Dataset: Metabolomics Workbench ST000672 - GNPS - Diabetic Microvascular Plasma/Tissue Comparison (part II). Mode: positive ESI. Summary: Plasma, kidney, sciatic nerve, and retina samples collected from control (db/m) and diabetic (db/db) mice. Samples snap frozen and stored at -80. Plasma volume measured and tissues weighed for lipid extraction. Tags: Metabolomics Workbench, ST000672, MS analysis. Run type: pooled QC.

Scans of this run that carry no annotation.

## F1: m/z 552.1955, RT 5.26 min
<MZ>73.0475 147.0659 207.0317 221.0826 223.0632 239.0955 250.9669 265.0203 266.9982 268.9817 281.0504 297.0835 312.9510 324.9880 326.9630 341.0156 355.0693 370.9376 371.1006 372.9886 386.9688 391.0016 429.0858 433.0417 445.1184 475.0938 535.1592 552.1949</MZ>
<intensity>5 2 19 19 25 3 2 4 32 2 48 12 2 2 2 26 96 4 100 13 53 2 16 3 32 3 3 64</intensity>

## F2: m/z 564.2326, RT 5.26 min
<MZ>312.9517 326.9650 327.0424 328.9794 329.0085 341.0145 344.9776 346.9928 357.0127 371.0278 386.9734 389.0378 413.3269 417.0688 429.0848 431.0864 445.1066 487.1529 487.1755 491.1456 529.3852 547.2183 547.4001 564.2261</MZ>
<intensity>1 100 2 14 1 2 7 8 1 8 1 8 1 2 5 15 3 4 1 5 1 3 2 17</intensity>

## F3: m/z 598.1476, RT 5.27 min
<MZ>147.0700 207.0796 223.0674 266.9952 281.0475 283.0286 283.0681 313.9483 341.0036 341.0239 341.0530 355.0698 355.0910 386.9667 388.9700 400.9812 446.9292 446.9749 474.9914 475.0004 477.0544 489.0561 521.1358 563.0498 563.0923 581.1100 581.1780 598.1473</MZ>
<intensity>4 5 19 10 42 6 9 6 3 2 20 32 3 23 15 8 4 20 22 9 11 6 4 4 8 6 8 100</intensity>

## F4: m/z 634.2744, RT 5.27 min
<MZ>88.1154 100.1119 184.0708 291.2393 326.9619 326.9800 425.0809 519.1964 574.1273 616.4692 632.1161 634.2707</MZ>
<intensity>4 40 7 2 11 5 2 1 1 5 3 100</intensity>

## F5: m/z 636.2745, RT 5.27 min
<MZ>55.0578 59.0601 83.0812 100.1128 104.1044 326.9622 328.9738 369.0116 372.9977 386.9671 388.9792 400.9872 401.0266 402.9580 429.0591 433.0446 444.9606 446.9779 447.9787 460.9420 461.0496 461.0935 491.1527 503.1410 549.1756 601.2269 619.2706 636.2758</MZ>
<intensity>2 1 1 24 1 11 6 5 12 100 8 8 1 11 15 3 1 2 12 8 5 3 2 3 2 7 2 69</intensity>

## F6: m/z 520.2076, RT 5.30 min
<MZ>184.0846 249.0683 312.9496 312.9643 312.9859 326.9642 328.9749 328.9843 331.0019 344.9722 373.0284 373.0475 373.0692 386.9711 391.0612 393.0418 401.0570 415.0907 419.0750 419.0977 433.0865 433.1092 443.1165 461.1315 503.1706 503.1954 520.2010</MZ>
<intensity>2 1 2 2 14 100 4 1 5 1 2 2 2 4 2 3 3 2 2 4 2 3 3 1 4 3 15</intensity>

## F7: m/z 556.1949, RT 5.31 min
<MZ>209.0299 221.0842 223.0738 225.0617 268.9967 269.9956 270.9929 281.0476 282.0510 283.0474 284.0496 285.0464 343.0147 344.0152 345.0106 356.0695 357.0668 358.0667 359.0671 372.1034 373.0991 374.1003 375.0963 433.0878 447.1173 448.1161 449.1150 556.1936</MZ>
<intensity>10 7 19 16 20 7 10 6 8 24 9 14 12 7 10 8 48 22 47 10 52 27 54 14 8 8 29 100</intensity>

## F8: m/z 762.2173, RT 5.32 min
<MZ>184.0728 223.0642 266.9963 281.0523 341.0174 355.0705 371.0975 415.0365 429.0876 445.1198 460.9633 462.9404 503.1053 508.9757 519.1328 522.9624 540.4820 576.5085 580.9474 582.9450 594.9319 594.9825 704.5613 723.5475 724.5400 727.1564 732.0283 762.2145</MZ>
<intensity>4 4 5 19 15 39 14 4 30 7 3 3 18 2 3 6 3 3 4 3 3 3 3 9 3 4 3 100</intensity>

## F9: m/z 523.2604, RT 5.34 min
<MZ>73.0474 131.0878 131.0988 132.1402 133.1479 159.0837 313.9510 313.9822 315.9844 326.9695 327.9666 328.9610 329.9699 329.9847 331.9857 341.9636 386.9634 388.9658 400.9915 401.0105 401.9788 402.0196 404.0234 416.0044 460.9478 462.9511 506.1475 523.2603</MZ>
<intensity>10 6 6 18 5 17 8 6 14 42 57 24 15 6 9 8 17 9 11 18 15 64 9 9 36 11 19 100</intensity>

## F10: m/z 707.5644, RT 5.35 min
<MZ>59.0627 185.0707 413.2645 494.4617 494.4875 494.5050 500.4880 518.4910 524.4979 524.5112 648.4493 648.4883 705.2974 705.3499 707.5703</MZ>
<intensity>1 1 2 1 3 1 5 2 11 6 1 21 1 1 100</intensity>

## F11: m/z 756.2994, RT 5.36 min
<MZ>59.0600 88.1159 101.1051 102.1244 103.1298 184.0718 186.0739 252.9800 254.9695 268.9782 402.9681 404.9525 446.9688 448.9822 460.9327 460.9550 474.9952 491.0330 504.9681 506.9571 509.0560 520.9369 520.9678 551.0723 551.0872 577.0585 724.5246 739.2710</MZ>
<intensity>3 3 2 14 4 25 4 6 3 15 3 4 100 14 6 30 5 30 4 5 4 6 6 9 16 3 6 10</intensity>

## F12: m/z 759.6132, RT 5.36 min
<MZ>184.0725 185.0757 701.5572</MZ>
<intensity>100 11 70</intensity>

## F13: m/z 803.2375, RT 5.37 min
<MZ>59.0638 184.0737 268.9835 270.9733 301.1450 388.3461 413.2651 429.3754 437.3475 521.9459 522.9744 595.9415 745.5318 784.5717 785.5840 803.2469</MZ>
<intensity>2 17 1 1 4 1 100 2 2 5 3 7 2 4 4 40</intensity>

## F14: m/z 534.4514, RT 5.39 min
<MZ>88.1123 269.9844 270.9776 288.9877 306.9898 312.9533 312.9968 326.9664 331.0408 341.0199 343.0135 354.9931 355.0314 369.0131 372.9878 373.0760 386.9479 386.9661 386.9810 391.1015 413.0192 413.0803 439.1288 457.1315 457.1600 473.2294 475.1429 534.4448</MZ>
<intensity>100 23 61 40 8 9 12 41 17 12 17 13 13 7 13 9 14 11 10 18 7 7 14 22 24 8 11 81</intensity>

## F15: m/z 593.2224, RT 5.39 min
<MZ>57.0750 59.0659 326.9695 327.9704 343.9938 372.9514 386.9696 400.9821 434.1004 446.9704 516.1191 520.9739 593.2289</MZ>
<intensity>11 50 92 39 40 28 100 44 30 46 66 99 44</intensity>

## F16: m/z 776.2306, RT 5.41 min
<MZ>184.0734 207.0299 223.0628 267.0010 281.0493 297.0835 326.9624 341.0194 355.0690 371.1040 389.1158 415.0366 429.0909 445.1212 460.9551 503.1111 519.1257 519.1486 520.9440 522.9564 580.9570 593.4587 594.9407 635.5192 699.1131 717.4384 741.1890 776.2291</MZ>
<intensity>5 2 6 7 17 5 2 12 40 35 4 3 22 22 2 11 3 3 2 2 3 2 2 2 2 3 21 100</intensity>

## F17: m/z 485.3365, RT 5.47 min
<MZ>59.0636 397.2964 425.0391 425.1599 467.3362 467.3646 467.4119 485.3422</MZ>
<intensity>13 3 1 3 8 4 1 100</intensity>

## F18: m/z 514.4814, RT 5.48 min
<MZ>57.0776 83.0885 88.0751 88.1144 100.1134 115.0371 179.1184 268.9682 286.9851 379.2878 380.2900 398.2872 413.2712 436.3895 454.3234 454.3507 454.3910 469.3989 479.3626 497.3732 497.4054 497.4290 514.4849</MZ>
<intensity>1 1 2 54 23 3 3 2 7 17 100 3 14 1 10 10 49 2 3 9 1 1 95</intensity>

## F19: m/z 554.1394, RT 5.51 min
<MZ>73.0489 252.9825 254.9944 268.9877 283.0517 312.9550 326.9649 355.0716 356.9167 357.0702 358.9400 370.9366 372.9517 373.1097 386.9686 432.9910 435.0064 444.9510 446.9748 477.0549 537.1097 554.1378</MZ>
<intensity>3 3 2 1 1 2 7 1 1 3 7 2 40 2 100 61 6 2 22 4 4 40</intensity>

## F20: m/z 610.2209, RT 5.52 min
<MZ>370.9363 386.9685 388.9834 402.9621 404.9797 406.9915 431.0301 449.0422 491.0889 533.1409 551.1456 593.1964 610.2175</MZ>
<intensity>1 100 9 24 1 1 18 5 12 4 1 4 25</intensity>

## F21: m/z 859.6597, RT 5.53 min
<MZ>184.0730 283.0168 413.2661 469.3284 469.3775 577.5242 599.4930 799.4899 799.5230 801.5015 801.5237 801.5671 828.4761 841.6638 856.9152 859.6622</MZ>
<intensity>10 5 16 13 1 2 1 1 1 1 1 2 1 1 1 100</intensity>

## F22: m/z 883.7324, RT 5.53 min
<MZ>184.0635 262.0439 283.0204 437.3607 469.3318 469.3795 601.5311 604.5621 605.5305 606.5621 623.4850 623.5005 699.5519 699.5817 700.5754 700.5975 782.5529 823.4857 823.5435 823.5781 824.5746 825.5986 839.5374 860.4925 883.7214</MZ>
<intensity>5 2 8 18 100 6 11 8 4 5 9 9 3 5 18 10 7 6 6 11 68 11 6 4 17</intensity>

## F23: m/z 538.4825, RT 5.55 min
<MZ>88.1143 100.1115 184.0824 264.2593 293.2049 328.9576 344.9706 451.3642 451.3741 451.3846 538.4897</MZ>
<intensity>34 11 12 11 11 12 4 5 21 5 100</intensity>

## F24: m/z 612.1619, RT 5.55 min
<MZ>207.0334 223.0636 281.0506 297.0872 326.9713 355.0699 371.1005 372.9523 386.9662 387.9704 388.9686 390.9830 400.9816 403.9595 404.9608 433.0309 446.9702 451.0247 451.0492 460.9694 461.0188 493.0897 535.0951 535.1404 553.1443 595.1396 595.1987 612.1664</MZ>
<intensity>3 6 13 6 3 14 4 3 12 17 100 8 2 5 18 14 6 3 3 4 4 15 3 6 3 8 5 18</intensity>

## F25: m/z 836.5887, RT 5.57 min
<MZ>184.0733 428.3803 594.9463 651.5350 653.5239 653.6150 695.5162 777.4506 777.4835 777.6212 778.5380 802.5228 804.5712 818.5627 836.5953</MZ>
<intensity>16 1 3 6 1 2 1 1 1 1 100 1 2 2 94</intensity>

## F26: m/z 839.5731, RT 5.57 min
<MZ>184.0729 449.3605 579.5316 780.5489 781.5544 822.5529 839.5853</MZ>
<intensity>8 4 100 5 70 10 42</intensity>

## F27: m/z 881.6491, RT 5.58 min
<MZ>100.1148 184.0717 286.9825 490.3944 491.3784 491.3988 603.5366 604.5355 698.5859 780.5560 796.5335 821.5134 822.5440 822.5823 823.5601 837.5179 846.5659 864.5697</MZ>
<intensity>1 2 2 4 1 3 19 100 11 10 3 1 3 20 2 1 2 16</intensity>

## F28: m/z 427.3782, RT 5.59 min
<MZ>59.0636 81.0696 88.1148 95.0861 100.1152 101.1083 101.1154 121.1008 139.1138 185.1175 252.9839 263.1617 297.2405 315.2577 323.0355 344.2058 427.3721</MZ>
<intensity>3 2 10 7 2 4 3 22 31 93 4 11 4 12 12 12 100</intensity>

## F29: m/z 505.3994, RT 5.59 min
<MZ>59.0632 114.0946 115.0902 149.0263 157.0876 298.9341 326.9659 386.9641 386.9849 401.0172 445.0819 456.3559 505.3992</MZ>
<intensity>72 12 12 8 9 12 44 5 9 44 19 5 100</intensity>

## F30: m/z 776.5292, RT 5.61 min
<MZ>146.9819 184.0719 185.0740 281.0519 355.0683 371.1010 429.0866 445.0968 460.9658 462.9428 489.2334 503.1032 506.9798 519.1441 522.9421 522.9631 535.9637 571.4659 580.9603 593.4608 635.5424 689.5726 699.0855 716.5159 717.4463 776.5225</MZ>
<intensity>1 3 1 1 3 1 1 1 1 1 1 1 1 1 1 1 1 1 1 13 1 1 1 1 13 100</intensity>

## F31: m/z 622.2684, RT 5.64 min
<MZ>184.0721 207.0298 266.9930 281.0476 326.9655 341.0211 344.9752 355.0682 362.9843 371.0999 373.0100 380.9949 386.9622 387.0212 401.0395 405.0370 415.0700 429.0539 447.0843 475.1140 489.1264 503.0943 503.1169 507.1461 539.2339 545.1848 549.1812 566.2469</MZ>
<intensity>15 15 6 13 100 14 52 13 39 17 7 13 16 23 7 25 10 9 22 10 41 8 19 6 7 7 11 15</intensity>

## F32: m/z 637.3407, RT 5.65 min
<MZ>83.0501 159.0204 159.0789 173.0357 211.0549 215.1429 223.0520 225.0671 229.0973 241.0633 255.0771 267.1521 279.1165 281.1322 285.1604 297.1253 311.1392 319.0457 323.1759 337.1943 353.1881 367.2028 375.1160 385.2131 387.9692 431.1723 581.2539 637.3396</MZ>
<intensity>1 1 1 2 1 2 1 1 4 1 1 2 1 1 2 4 2 1 2 1 14 2 2 1 1 11 1 100</intensity>

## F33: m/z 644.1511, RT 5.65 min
<MZ>195.0277 253.9845 269.0081 312.9762 386.9694 387.0752 400.9832 402.9850 432.9113 432.9289 446.9400 446.9734 459.2761 460.9533 460.9934 462.9460 492.9941 506.9672 520.9438 522.9568 523.0084 525.0095 536.9797 567.0665 580.9401 580.9659 627.4709 644.1522</MZ>
<intensity>5 3 3 4 23 4 3 4 12 4 22 25 11 26 4 4 38 11 11 5 16 6 4 30 5 11 4 100</intensity>

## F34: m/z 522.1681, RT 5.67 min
<MZ>71.0845 73.0483 104.1059 132.1418 184.0771 298.9326 312.9487 312.9635 326.9667 370.9354 372.9896 374.9976 386.9693 388.9793 400.9719 400.9959 401.0193 417.0502 445.0853 445.1100 461.9424 461.9786 463.0883 505.1367 505.1515 505.9266 519.9521 522.1682</MZ>
<intensity>2 2 2 10 3 28 43 8 47 7 100 5 95 2 6 2 5 3 20 5 5 14 7 10 15 12 13 38</intensity>

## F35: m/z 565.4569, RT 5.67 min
<MZ>59.0648 177.0970 387.9671 429.3692 489.3942 489.4109 565.4491</MZ>
<intensity>31 13 21 53 38 5 100</intensity>

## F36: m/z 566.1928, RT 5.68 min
<MZ>312.9443 326.9638 326.9783 341.0278 355.0778 369.0852 370.9312 370.9537 371.1037 372.9888 386.9253 386.9679 388.9872 391.0056 402.9609 431.0316 433.0476 447.0703 475.0978 493.0997 521.9494 549.1703 566.1941</MZ>
<intensity>3 3 1 1 1 2 3 1 2 17 3 100 5 4 2 3 10 2 1 6 1 3 20</intensity>

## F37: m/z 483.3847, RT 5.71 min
<MZ>61.0105 99.0253 107.0148 117.0367 199.1148 409.3543 427.3701 483.3860</MZ>
<intensity>1 1 1 25 8 13 1 100</intensity>

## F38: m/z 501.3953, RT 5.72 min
<MZ>111.0945 117.0378 178.9689 199.1128 217.1168 326.9636 341.2988 341.3136 409.3394 409.3578 427.3578 483.3888 501.3941</MZ>
<intensity>5 21 1 3 1 3 19 15 9 2 4 100 27</intensity>

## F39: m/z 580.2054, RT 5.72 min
<MZ>312.9509 326.9664 327.9661 328.9641 330.9810 345.9770 346.9723 348.9917 349.0159 372.9895 373.0282 386.9670 388.9674 400.9850 401.0107 402.9765 414.9976 419.0471 429.0503 433.0259 433.0624 433.0909 461.0780 503.1090 503.1315 503.1667 563.1881 580.2120</MZ>
<intensity>8 40 26 100 18 8 9 16 6 13 12 39 12 66 31 6 50 7 13 6 7 16 12 10 21 6 7 32</intensity>

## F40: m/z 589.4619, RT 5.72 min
<MZ>59.0637 88.1120 326.9714 429.3760 447.3922 572.4281 572.4486 589.4543</MZ>
<intensity>23 2 2 18 25 22 5 100</intensity>

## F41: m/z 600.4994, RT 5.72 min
<MZ>89.0613 100.1147 133.0836 177.1143 177.1299 221.1433 241.0017 265.1536 268.9836 285.2390 299.2286 313.2697 327.2296 327.2642 341.3040 369.3482 371.2358 386.9744 411.3483 415.2575 432.9217 453.4084 547.4905 565.3150 565.4841 565.5179 583.3256 583.4874</MZ>
<intensity>12 28 15 7 3 4 4 5 8 6 7 9 7 5 47 6 6 13 3 57 3 5 6 23 100 4 48 24</intensity>

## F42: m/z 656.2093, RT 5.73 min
<MZ>193.0131 207.0339 252.9923 281.0482 283.0432 309.0400 326.9778 341.0285 341.0592 355.0715 371.1001 400.9783 400.9897 402.9796 446.9683 447.0361 460.9491 462.9850 463.0175 477.0171 491.0348 520.9584 535.0505 537.0779 579.1210 595.9284 621.1682 656.2117</MZ>
<intensity>4 4 3 11 4 4 5 5 4 23 6 5 3 8 100 3 39 5 6 29 11 6 4 3 25 3 7 93</intensity>

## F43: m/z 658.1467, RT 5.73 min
<MZ>73.0469 281.0493 341.0559 343.0294 355.0685 356.0619 357.0699 371.1003 413.2936 413.3069 415.0424 415.0627 441.3129 448.9700 448.9955 450.9804 460.9428 461.9655 479.0313 493.0239 495.4458 506.9449 509.4685 520.9634 581.0255 581.1236 655.9385 658.1554</MZ>
<intensity>14 17 43 22 44 21 18 15 45 12 23 15 22 78 17 23 20 17 26 15 100 21 15 32 13 32 14 60</intensity>

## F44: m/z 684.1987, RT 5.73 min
<MZ>119.0869 252.9804 326.9650 341.0117 355.0665 355.0878 386.9673 399.3094 400.9762 446.9675 448.9879 460.9453 462.9715 475.0107 489.0300 503.0680 505.0128 505.0919 517.1502 520.9595 523.0277 533.3719 547.1257 547.3601 581.9564 649.4930 667.4606 684.2039</MZ>
<intensity>16 1 1 2 2 2 3 8 4 3 2 17 7 1 2 3 3 1 1 6 4 3 2 2 4 2 100 14</intensity>

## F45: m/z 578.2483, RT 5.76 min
<MZ>312.9491 326.9652 328.9857 344.9742 346.9937 365.0066 371.0306 372.9919 375.0158 386.9713 388.9840 389.0371 431.0797 431.1037 451.0611 491.1401 491.1695</MZ>
<intensity>2 100 13 4 19 6 3 5 2 29 3 15 11 5 3 11 2</intensity>

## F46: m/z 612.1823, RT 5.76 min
<MZ>73.0482 207.0316 223.0632 267.0009 281.0529 297.0822 326.9613 355.0692 358.9349 371.0984 372.9522 386.9690 400.9818 432.9919 444.9462 444.9631 446.9704 448.9844 451.0062 460.9488 489.0457 491.0283 493.0493 505.0811 507.0577 535.1000 595.1360 612.1785</MZ>
<intensity>3 2 3 2 6 2 2 7 2 2 10 32 2 67 1 1 100 4 1 21 2 4 11 4 1 2 10 74</intensity>

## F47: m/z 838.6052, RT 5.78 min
<MZ>184.0728 780.5524 838.6046</MZ>
<intensity>12 100 22</intensity>

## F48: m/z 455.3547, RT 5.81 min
<MZ>59.0639 77.0090 95.0827 99.0238 99.0284 117.0369 132.1384 199.1171 268.9672 302.1429 314.2705 324.9775 327.0060 341.0257 381.3205 397.2929 399.3343 413.2570 413.9675 414.2727 455.3562</MZ>
<intensity>1 1 2 1 1 23 1 5 1 1 2 1 1 3 15 2 2 2 1 21 100</intensity>

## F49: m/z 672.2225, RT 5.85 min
<MZ>207.0318 223.0629 266.9997 281.0499 326.9641 341.0157 341.0517 355.0697 371.1033 386.9658 400.9846 401.0204 406.9577 415.0318 429.0860 446.9480 460.9482 461.0211 475.0007 506.9351 509.4589 520.9604 522.9520 535.0712 549.0616 581.0632 595.1350 672.2260</MZ>
<intensity>13 20 21 62 16 33 11 100 26 60 29 12 8 26 12 22 15 36 45 30 16 29 10 10 12 10 24 26</intensity>

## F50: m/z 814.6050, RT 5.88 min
<MZ>184.0730 339.2907 603.5309 629.5422 631.4684 755.4586 756.5525 780.5516 781.5552</MZ>
<intensity>17 1 2 3 3 3 100 3 2</intensity>

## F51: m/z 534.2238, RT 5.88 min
<MZ>312.9861 326.9652 328.9865 330.9991 344.9762 349.0039 373.0453 391.0541 534.2297</MZ>
<intensity>11 100 10 6 1 1 4 17 7</intensity>
